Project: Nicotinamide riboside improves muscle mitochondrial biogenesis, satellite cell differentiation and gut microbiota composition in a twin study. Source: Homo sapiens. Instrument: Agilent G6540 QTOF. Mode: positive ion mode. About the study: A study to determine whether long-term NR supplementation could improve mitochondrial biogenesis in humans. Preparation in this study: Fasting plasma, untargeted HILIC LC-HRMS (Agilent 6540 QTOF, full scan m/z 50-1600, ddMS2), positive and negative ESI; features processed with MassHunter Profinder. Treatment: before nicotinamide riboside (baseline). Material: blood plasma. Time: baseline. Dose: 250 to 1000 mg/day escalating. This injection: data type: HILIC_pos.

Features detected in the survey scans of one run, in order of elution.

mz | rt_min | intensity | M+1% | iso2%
615.489 | 3.20 | 5.9e2 | - | -
359.125 | 3.21 | 7.3e2 | - | -
60.080 | 3.22 | 6.6e2 | - | -
199.129 | 3.22 | 6.1e2 | - | -
251.185 | 3.22 | 4.8e2 | - | -
89.060 | 3.22 | 4.7e2 | - | -
378.327 | 3.22 | 4.6e2 | - | -
193.141 | 3.23 | 5.3e2 | - | -
333.300 | 3.24 | 6.2e2 | - | -
322.283 | 3.24 | 5.5e2 | - | -
210.162 | 3.24 | 5.4e2 | - | -
604.381 | 3.24 | 5.4e2 | - | -
190.912 | 3.25 | 9.4e2 | - | -
145.985 | 3.25 | 5.4e2 | - | -
90.935 | 3.25 | 4.8e2 | - | -
358.836 | 3.26 | 1.1e3 | - | -
274.873 | 3.26 | 9.6e2 | - | -
281.090 | 3.26 | 8.1e2 | - | -
280.819 | 3.26 | 8.0e2 | - | -
603.522 | 3.26 | 6.5e2 | - | -
230.186 | 3.26 | 6.2e2 | - | -
254.163 | 3.26 | 6.1e2 | - | -
290.285 | 3.26 | 5.0e2 | - | -
181.133 | 3.26 | 4.4e2 | - | -
422.304 | 3.27 | 8.7e2 | - | -
266.153 | 3.27 | 7.8e2 | - | -
778.637 | 3.27 | 6.9e2 | - | -
696.675 | 3.27 | 6.3e2 | - | -
702.413 | 3.27 | 6.2e2 | - | -
442.794 | 3.27 | 5.8e2 | - | -
625.313 | 3.27 | 5.2e2 | - | -
200.127 | 3.27 | 4.1e2 | - | -
206.190 | 3.27 | 3.9e2 | - | -
376.296 | 3.28 | 1.2e3 | - | -
466.293 | 3.28 | 5.9e2 | - | -
946.562 | 3.28 | 5.1e2 | - | -
183.005 | 3.29 | 9.3e2 | - | -
965.535 | 3.29 | 7.8e2 | - | -
244.078 | 3.29 | 7.5e2 | - | -
1004.518 | 3.29 | 5.3e2 | - | -
460.767 | 3.30 | 2.3e3 | - | -
628.688 | 3.30 | 1.8e3 | - | -
1050.492 | 3.30 | 1.3e3 | - | -
966.532 | 3.30 | 1.2e3 | - | -
489.317 | 3.30 | 1.1e3 | - | -
882.569 | 3.30 | 1.0e3 | - | -
1215.417 | 3.30 | 9.6e2 | - | -
1005.512 | 3.30 | 9.1e2 | - | -
1174.434 | 3.30 | 7.9e2 | 99 | -
798.609 | 3.30 | 7.7e2 | - | -
1425.317 | 3.30 | 7.3e2 | - | -
294.844 | 3.30 | 7.2e2 | - | -
575.491 | 3.30 | 7.0e2 | - | -
1341.363 | 3.30 | 6.7e2 | - | -
1258.400 | 3.30 | 6.6e2 | 113 | -
630.687 | 3.30 | 6.0e2 | - | -
1427.314 | 3.30 | 5.7e2 | - | -
1594.236 | 3.30 | 5.2e2 | - | -
920.552 | 3.30 | 4.8e2 | - | -
1298.377 | 3.31 | 1.4e3 | 58 | -
1218.412 | 3.31 | 1.1e3 | 31 | -
385.270 | 3.31 | 1.0e3 | - | -
445.294 | 3.31 | 1.0e3 | - | -
1553.260 | 3.31 | 9.5e2 | - | -
1089.475 | 3.31 | 8.6e2 | 108 | 64
714.648 | 3.31 | 8.2e2 | - | -
533.346 | 3.31 | 7.7e2 | - | -
922.550 | 3.31 | 6.6e2 | - | -
277.105 | 3.31 | 6.3e2 | - | -
265.130 | 3.31 | 6.3e2 | - | -
233.079 | 3.31 | 5.8e2 | - | -
1088.476 | 3.31 | 4.9e2 | - | -
1388.337 | 3.31 | 4.7e2 | - | -
1052.488 | 3.31 | 4.1e2 | - | -
1384.335 | 3.32 | 2.3e3 | 38 | 46
1300.376 | 3.32 | 1.9e3 | 51 | -
156.042 | 3.32 | 1.7e3 | - | -
1468.299 | 3.32 | 1.7e3 | 46 | 64
547.358 | 3.32 | 1.5e3 | 42 | -
401.265 | 3.32 | 1.4e3 | 41 | -
1466.302 | 3.32 | 1.0e3 | - | -
1342.356 | 3.32 | 1.0e3 | 65 | -
1510.279 | 3.32 | 6.9e2 | 75 | 62
577.369 | 3.32 | 6.7e2 | - | -
474.326 | 3.32 | 4.4e2 | - | -
1092.474 | 3.32 | 4.2e2 | - | -
53.621 | 3.32 | 3.9e2 | - | -
1216.415 | 3.33 | 2.2e3 | - | -
1426.314 | 3.33 | 8.2e2 | - | -
1257.396 | 3.33 | 6.9e2 | - | -
679.436 | 3.33 | 5.0e2 | - | -
518.354 | 3.33 | 4.3e2 | - | -
1130.456 | 3.34 | 1.7e3 | 60 | -
1134.453 | 3.34 | 1.1e3 | 32 | 34
429.296 | 3.34 | 1.1e3 | - | -
591.386 | 3.34 | 1.0e3 | 49 | -
357.241 | 3.34 | 9.8e2 | - | -
1006.516 | 3.34 | 9.6e2 | 51 | -
1550.257 | 3.34 | 7.6e2 | 80 | -
921.553 | 3.34 | 6.3e2 | - | -
